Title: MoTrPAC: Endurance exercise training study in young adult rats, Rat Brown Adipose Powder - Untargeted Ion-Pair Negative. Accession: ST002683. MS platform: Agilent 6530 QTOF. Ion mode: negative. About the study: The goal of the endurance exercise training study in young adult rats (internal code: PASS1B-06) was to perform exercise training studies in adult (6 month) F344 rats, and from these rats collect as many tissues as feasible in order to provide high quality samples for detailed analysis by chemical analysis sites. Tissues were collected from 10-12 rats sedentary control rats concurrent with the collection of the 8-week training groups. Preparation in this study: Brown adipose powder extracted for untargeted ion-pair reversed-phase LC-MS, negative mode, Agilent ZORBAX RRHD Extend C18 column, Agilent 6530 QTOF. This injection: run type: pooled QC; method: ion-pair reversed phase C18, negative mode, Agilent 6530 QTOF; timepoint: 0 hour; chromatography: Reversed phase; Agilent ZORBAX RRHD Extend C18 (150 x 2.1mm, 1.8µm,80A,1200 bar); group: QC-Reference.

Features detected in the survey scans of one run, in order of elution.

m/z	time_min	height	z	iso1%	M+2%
1093.157	11.33	2.7e3	1	48	22
911.764	11.34	7.4e3	-	-	-
996.741	11.34	6.2e3	1	10	-
1081.719	11.34	4.6e3	-	-	-
133.924	11.34	2.7e3	-	-	-
905.746	11.34	2.1e3	-	-	-
990.724	11.34	2.0e3	-	-	-
449.108	11.34	1.9e3	-	-	-
310.904	11.36	4.2e3	-	-	-
360.239	11.36	3.5e3	1	23	-
826.787	11.38	7.5e3	1	6	13
231.944	11.38	7.5e3	-	-	-
953.041	11.38	2.5e3	1	35	-
868.064	11.38	2.4e3	1	43	-
788.090	11.38	1.9e3	-	-	-
395.881	11.39	3.6e3	-	-	-
766.107	11.39	3.6e3	1	31	-
1122.996	11.39	2.0e3	-	-	-
692.126	11.44	2.4e3	-	-	-
607.150	11.44	1.9e3	-	-	-
415.213	11.46	3.8e3	-	-	-
339.302	11.46	3.0e3	1	36	-
399.323	11.48	7.2e3	1	27	-
402.298	11.48	6.7e3	1	29	-
808.119	11.51	4.5e3	1	36	16
882.080	11.53	3.7e3	1	28	-
369.242	11.54	3.4e3	-	-	-
967.056	11.54	3.2e3	-	-	-
712.126	11.54	3.2e3	1	24	-
797.102	11.54	2.9e3	1	24	-
423.236	11.56	4.0e3	1	35	-
1052.032	11.56	2.4e3	1	27	-
627.148	11.56	2.0e3	-	-	-
919.023	11.58	3.4e3	1	36	-
733.809	11.58	2.0e3	1	36	-
217.004	11.64	1.9e3	-	-	-
477.184	11.68	8.5e3	1	24	-
343.260	11.68	2.9e3	1	31	-
357.312	11.73	4.0e3	1	25	-
201.023	11.79	8.3e3	-	-	-
403.213	11.79	2.2e3	-	-	-
485.335	11.83	2.7e3	1	38	-
259.002	11.84	2.9e3	-	-	-
244.986	11.91	5.9e3	-	-	-
180.990	11.91	4.2e3	-	-	-
276.994	11.96	2.2e3	-	-	-
192.990	11.96	2.2e3	-	-	-
343.260	11.98	4.7e3	1	31	-
509.190	11.99	2.2e3	-	-	-
943.999	12.01	4.6e3	2	123	-
357.312	12.01	3.8e3	1	33	-
1166.696	12.03	3.7e3	-	-	-
211.134	12.06	2.8e3	-	-	-
308.998	12.06	1.9e3	-	-	-
1075.701	12.08	3.1e3	-	-	-
1160.678	12.08	2.4e3	-	-	-
905.748	12.09	4.3e3	-	-	-
990.724	12.09	3.2e3	-	-	-
305.023	12.09	2.4e3	-	-	-
387.025	12.09	2.2e3	-	-	-
899.024	12.09	2.0e3	-	-	-
432.272	12.11	7.0e3	1	24	-
383.985	12.11	6.8e3	-	-	-
463.014	12.11	5.7e3	-	-	-
143.992	12.11	4.0e3	-	-	-
1154.662	12.11	1.9e3	-	-	-
547.990	12.11	1.9e3	-	-	-
480.860	12.12	4.9e3	-	-	-
465.988	12.12	3.8e3	-	-	-
539.001	12.12	3.5e3	-	-	-
386.959	12.12	2.6e3	-	-	-
377.967	12.14	6.4e3	-	-	-
301.981	12.14	6.0e3	-	-	-
456.997	12.14	5.2e3	-	-	-
459.971	12.14	3.8e3	-	-	-
729.775	12.14	3.7e3	-	-	-
389.865	12.14	3.7e3	-	-	-
468.962	12.14	2.7e3	-	-	-
541.973	12.14	2.3e3	-	-	-
310.905	12.16	6.9e3	-	-	-
644.799	12.16	4.7e3	-	-	-
380.941	12.16	3.3e3	-	-	-
474.843	12.16	3.1e3	-	-	-
899.730	12.16	3.1e3	-	-	-
808.029	12.16	2.7e3	-	-	-
316.978	12.16	2.2e3	-	-	-
383.918	12.16	1.9e3	-	-	-
386.891	12.16	1.9e3	-	-	-
395.882	12.17	8.4e3	-	-	-
559.821	12.17	4.2e3	-	-	-
243.900	12.17	3.5e3	-	-	-
501.959	12.17	2.4e3	-	-	-
723.051	12.17	2.3e3	-	-	-
836.150	12.17	2.0e3	1	33	-
723.757	12.17	2.0e3	-	-	-
814.753	12.19	3.6e3	-	-	-
1069.684	12.19	1.9e3	-	-	-
234.976	12.21	3.7e3	-	-	-
984.707	12.21	2.8e3	-	-	-
341.002	12.21	2.4e3	-	-	-
565.838	12.22	5.9e3	-	-	-
723.134	12.24	2.3e3	-	-	-
650.815	12.26	6.8e3	-	-	-
389.242	12.26	5.4e3	1	24	-
644.091	12.26	2.4e3	-	-	-
424.052	12.26	2.2e3	-	-	-
383.292	12.27	2.0e3	-	-	-
430.329	12.29	4.1e3	1	31	-
427.355	12.29	2.8e3	1	23	-
245.896	12.29	2.0e3	-	-	-
380.281	12.31	2.1e3	-	-	-
820.770	12.32	4.7e3	-	-	-
990.725	12.32	3.4e3	-	-	-
386.231	12.32	2.6e3	-	-	-
1160.679	12.34	2.5e3	-	-	-
511.022	12.34	1.9e3	-	-	-
192.990	12.34	1.9e3	-	-	-
210.150	12.36	8.2e3	1	22	-
343.260	12.36	3.4e3	-	-	-
276.994	12.36	2.9e3	-	-	-
408.057	12.37	6.4e3	-	-	-
410.052	12.37	2.6e3	-	-	-
311.123	12.37	2.3e3	-	-	-
735.792	12.39	5.2e3	-	-	-
405.081	12.39	2.0e3	-	-	-
226.146	12.39	2.0e3	-	-	-
449.012	12.41	1.9e3	-	-	-
541.036	12.42	2.0e3	-	-	-
477.030	12.42	1.9e3	-	-	-
513.022	12.46	3.3e3	-	-	-
918.109	12.46	2.1e3	-	-	-
924.125	12.47	4.5e3	1	41	-
748.155	12.47	3.2e3	-	-	-
1009.104	12.47	3.1e3	-	-	-
1094.080	12.47	3.0e3	-	-	-
833.131	12.47	2.5e3	-	-	-
1003.087	12.47	2.4e3	-	-	-
1088.063	12.47	2.4e3	-	-	-
355.019	12.47	2.2e3	-	-	-
1179.059	12.47	2.2e3	-	-	-
839.151	12.47	2.0e3	-	-	-
561.035	12.47	2.0e3	-	-	-
1173.041	12.47	2.0e3	-	-	-
405.229	12.49	3.4e3	-	-	-
399.009	12.49	2.2e3	-	-	-
408.205	12.49	2.2e3	-	-	-
309.001	12.49	2.1e3	-	-	-
591.031	12.51	2.2e3	-	-	-
519.023	12.54	2.0e3	-	-	-
409.015	12.56	1.9e3	-	-	-
567.023	12.57	2.1e3	-	-	-
230.987	12.57	2.0e3	-	-	-
294.984	12.59	3.8e3	-	-	-
553.029	12.59	2.4e3	-	-	-
457.028	12.59	2.1e3	-	-	-
395.015	12.59	2.1e3	-	-	-
533.027	12.61	2.3e3	-	-	-
623.029	12.61	2.0e3	-	-	-
461.031	12.61	2.0e3	-	-	-
531.015	12.62	3.9e3	-	-	-
571.035	12.62	2.8e3	-	-	-
535.028	12.62	2.5e3	-	-	-
663.024	12.62	2.1e3	-	-	-
427.012	12.62	2.0e3	-	-	-
514.284	12.64	6.9e3	1	39	-
1075.702	12.64	3.2e3	-	-	-
445.021	12.64	2.5e3	-	-	-
439.020	12.64	2.1e3	-	-	-
512.269	12.66	6.2e3	1	32	-
537.034	12.66	2.7e3	-	-	-
587.031	12.66	2.6e3	-	-	-
671.030	12.66	2.3e3	1	40	-
597.246	12.66	1.9e3	-	-	-
454.050	12.67	3.8e3	-	-	-
484.376	12.67	3.4e3	-	-	-
549.025	12.67	3.3e3	-	-	-
595.030	12.67	2.7e3	-	-	-
619.040	12.67	1.9e3	-	-	-
509.036	12.71	3.1e3	-	-	-
419.019	12.71	2.4e3	-	-	-
479.021	12.72	3.3e3	-	-	-
511.023	12.72	3.2e3	-	-	-
635.034	12.72	2.9e3	-	-	-
387.026	12.72	2.6e3	-	-	-
385.012	12.72	2.3e3	-	-	-
371.011	12.72	2.2e3	-	-	-
413.009	12.72	1.9e3	-	-	-
573.034	12.74	3.5e3	1	35	-
491.024	12.74	3.1e3	1	37	-
343.260	12.74	2.7e3	-	-	-
299.001	12.74	2.0e3	-	-	-
351.005	12.74	2.0e3	-	-	-
329.192	12.76	5.2e3	-	-	-
392.186	12.76	3.3e3	-	-	-
330.194	12.76	3.1e3	-	-	-
525.031	12.76	3.0e3	1	48	-
616.291	12.76	2.3e3	-	-	-
647.043	12.76	2.3e3	-	-	-
591.042	12.77	3.9e3	-	-	-
381.012	12.77	3.1e3	-	-	-
373.013	12.77	2.8e3	-	-	-
339.007	12.77	2.7e3	-	-	-
619.032	12.77	2.6e3	-	-	-
417.019	12.77	2.1e3	-	-	-
707.029	12.77	2.0e3	-	-	-
465.017	12.79	4.9e3	-	-	-
509.024	12.79	3.1e3	-	-	-
403.009	12.79	2.8e3	-	-	-
427.018	12.79	2.3e3	-	-	-
407.015	12.79	2.2e3	-	-	-
743.044	12.79	1.9e3	-	-	-
437.021	12.81	4.0e3	-	-	-
579.030	12.81	3.0e3	-	-	-
451.025	12.81	3.0e3	-	-	-
649.039	12.81	2.7e3	-	-	-
560.044	12.81	2.0e3	-	-	-
477.023	12.82	3.7e3	-	-	-
593.033	12.82	2.9e3	-	-	-
457.019	12.82	2.9e3	-	-	-
406.207	12.82	2.2e3	-	-	-
661.031	12.82	2.2e3	-	-	-
513.025	12.84	4.6e3	-	-	-
501.029	12.84	4.1e3	1	38	-
561.026	12.84	3.2e3	-	-	-
485.019	12.84	3.0e3	-	-	-
553.029	12.84	2.7e3	-	-	-
507.029	12.86	3.4e3	-	-	-
619.041	12.86	3.2e3	-	-	-
425.338	12.86	2.7e3	-	-	-
307.002	12.86	2.5e3	-	-	-
497.024	12.87	3.8e3	-	-	-
483.023	12.87	3.7e3	-	-	-
449.019	12.87	3.5e3	-	-	-
521.027	12.87	3.4e3	-	-	-
341.006	12.87	2.5e3	-	-	-
723.033	12.87	2.2e3	-	-	-
556.026	12.87	2.1e3	-	-	-
527.026	12.89	4.4e3	-	-	-
475.023	12.89	3.3e3	-	-	-
445.022	12.89	2.5e3	-	-	-
427.012	12.89	2.1e3	-	-	-
305.020	12.89	1.9e3	-	-	-
749.051	12.89	1.9e3	-	-	-
545.029	12.91	5.1e3	1	42	-
493.022	12.91	4.2e3	-	-	-
625.028	12.91	3.0e3	-	-	-
461.016	12.91	2.8e3	-	-	-
667.037	12.91	2.7e3	-	-	-
400.246	12.91	2.6e3	-	-	-
767.038	12.91	2.3e3	-	-	-
594.041	12.91	1.9e3	-	-	-
385.006	12.91	1.9e3	-	-	-
535.030	12.92	3.5e3	-	-	-
603.041	12.92	3.2e3	-	-	-
409.005	12.92	3.0e3	-	-	-
413.015	12.92	2.5e3	-	-	-
403.016	12.92	2.3e3	-	-	-
562.027	12.92	1.9e3	-	-	-
455.016	12.94	5.5e3	-	-	-
541.033	12.94	3.6e3	1	57	-
405.016	12.94	2.9e3	-	-	-
387.017	12.94	2.9e3	-	-	-
447.021	12.94	2.9e3	-	-	-
399.009	12.94	2.5e3	-	-	-
518.017	12.94	2.4e3	-	-	-
425.014	12.94	2.3e3	-	-	-
371.006	12.94	1.9e3	-	-	-
481.025	12.96	4.3e3	-	-	-
555.034	12.96	3.8e3	-	-	-
517.019	12.96	3.7e3	-	-	-
439.014	12.96	3.1e3	-	-	-
435.013	12.96	3.0e3	-	-	-
623.042	12.96	2.9e3	-	-	-
415.015	12.96	2.6e3	-	-	-
359.001	12.96	2.5e3	-	-	-
62.988	12.96	1.9e3	-	-	-
583.031	12.97	4.0e3	-	-	-
467.017	12.97	3.7e3	-	-	-
731.036	12.97	2.4e3	-	-	-
112.986	12.97	1.9e3	-	-	-
454.051	12.97	1.9e3	-	-	-
469.024	12.99	5.0e3	-	-	-
423.011	12.99	4.0e3	-	-	-
391.006	12.99	2.9e3	-	-	-
711.041	12.99	2.9e3	-	-	-
161.914	12.99	2.6e3	-	-	-
534.021	12.99	2.1e3	-	-	-
747.050	12.99	1.9e3	-	-	-
658.032	12.99	1.9e3	-	-	-
558.328	13.01	6.7e3	1	26	-
428.277	13.01	4.5e3	-	-	-
509.028	13.01	3.8e3	-	-	-
363.005	13.01	2.8e3	-	-	-
331.000	13.01	2.6e3	-	-	-
761.038	13.01	2.5e3	-	-	-
555.354	13.01	2.4e3	-	-	-
733.039	13.01	2.3e3	-	-	-
938.139	13.01	2.2e3	-	-	-
1108.094	13.01	2.1e3	-	-	-
487.020	13.02	5.9e3	-	-	-
453.011	13.02	3.9e3	-	-	-
459.013	13.02	3.6e3	-	-	-
503.024	13.02	3.6e3	-	-	-
573.040	13.02	3.2e3	-	-	-
375.006	13.02	2.6e3	-	-	-
369.005	13.02	2.5e3	-	-	-
351.005	13.02	2.4e3	-	-	-
642.042	13.02	2.3e3	-	-	-
530.031	13.02	2.2e3	-	-	-
548.021	13.02	1.9e3	-	-	-
599.024	13.04	4.1e3	-	-	-
417.011	13.04	2.7e3	-	-	-
355.000	13.04	2.5e3	-	-	-
757.035	13.04	2.2e3	-	-	-
610.029	13.04	2.2e3	-	-	-
343.002	13.04	2.1e3	-	-	-
831.036	13.04	1.9e3	-	-	-
632.035	13.04	1.9e3	-	-	-
526.030	13.04	1.9e3	-	-	-
516.028	13.04	1.9e3	-	-	-
519.026	13.06	5.5e3	-	-	-
499.018	13.06	4.6e3	1	41	-
501.025	13.06	4.5e3	-	-	-
581.025	13.06	4.1e3	-	-	-
421.010	13.06	3.4e3	-	-	-
451.018	13.06	3.4e3	-	-	-
447.014	13.06	3.1e3	-	-	-
656.054	13.06	2.6e3	-	-	-
286.994	13.06	2.1e3	-	-	-
565.031	13.07	5.2e3	-	-	-
441.006	13.07	4.2e3	-	-	-
511.023	13.07	4.1e3	-	-	-
343.260	13.07	2.9e3	-	-	-
425.007	13.07	2.6e3	-	-	-
580.030	13.07	2.4e3	-	-	-
602.034	13.07	2.4e3	-	-	-
570.025	13.07	2.2e3	-	-	-
640.040	13.07	2.2e3	-	-	-
533.031	13.09	5.1e3	-	-	-
401.338	13.09	4.2e3	-	-	-
405.013	13.09	2.9e3	-	-	-
381.007	13.09	2.8e3	-	-	-
419.013	13.09	2.6e3	-	-	-
550.021	13.09	2.6e3	-	-	-
427.006	13.09	2.4e3	-	-	-
542.333	13.09	2.1e3	-	-	-
573.031	13.11	4.0e3	1	54	-
479.021	13.11	3.9e3	-	-	-
485.015	13.11	3.8e3	-	-	-
567.031	13.11	3.6e3	-	-	-
357.001	13.11	3.1e3	-	-	-
439.008	13.11	3.0e3	-	-	-
332.183	13.11	2.7e3	-	-	-
395.009	13.11	2.7e3	-	-	-
590.035	13.11	2.6e3	-	-	-
429.014	13.11	2.5e3	-	-	-
614.031	13.11	2.5e3	-	-	-
415.010	13.11	2.3e3	-	-	-
520.024	13.11	2.2e3	-	-	-
586.030	13.11	2.0e3	-	-	-
554.021	13.11	1.9e3	-	-	-
551.030	13.12	6.2e3	-	-	-
473.011	13.12	6.0e3	-	-	-
385.271	13.12	5.7e3	-	-	-
547.031	13.12	4.6e3	1	44	-
543.030	13.12	4.5e3	1	49	-
525.027	13.12	4.4e3	-	-	-
617.032	13.12	4.3e3	1	51	-
541.028	13.12	4.1e3	-	-	-
539.027	13.12	4.0e3	-	-	-
477.019	13.12	3.4e3	-	-	-
461.016	13.12	3.1e3	-	-	-
389.004	13.12	2.6e3	-	-	-
795.046	13.12	2.2e3	-	-	-
572.031	13.12	2.0e3	-	-	-
536.016	13.12	1.9e3	-	-	-
826.031	13.12	1.9e3	-	-	-
505.016	13.14	5.8e3	1	29	-
381.003	13.14	3.2e3	-	-	-
731.045	13.14	3.1e3	-	-	-
576.035	13.14	2.6e3	-	-	-
407.009	13.14	2.5e3	-	-	-
620.032	13.14	2.1e3	-	-	-
546.038	13.14	2.1e3	-	-	-
345.009	13.14	2.0e3	-	-	-
265.229	13.14	1.9e3	-	-	-
383.015	13.14	1.9e3	-	-	-
549.021	13.16	5.4e3	-	-	-
535.022	13.16	4.5e3	-	-	-
709.031	13.16	4.5e3	-	-	-
561.033	13.16	4.5e3	-	-	-
529.029	13.16	4.4e3	-	-	-
557.034	13.16	4.2e3	-	-	-
591.027	13.16	4.2e3	-	-	-
503.017	13.16	4.2e3	-	-	-
558.328	13.16	2.5e3	-	-	-
682.034	13.16	2.2e3	-	-	-
742.044	13.16	2.1e3	-	-	-
486.007	13.16	2.0e3	-	-	-
378.153	13.17	6.7e3	-	-	-
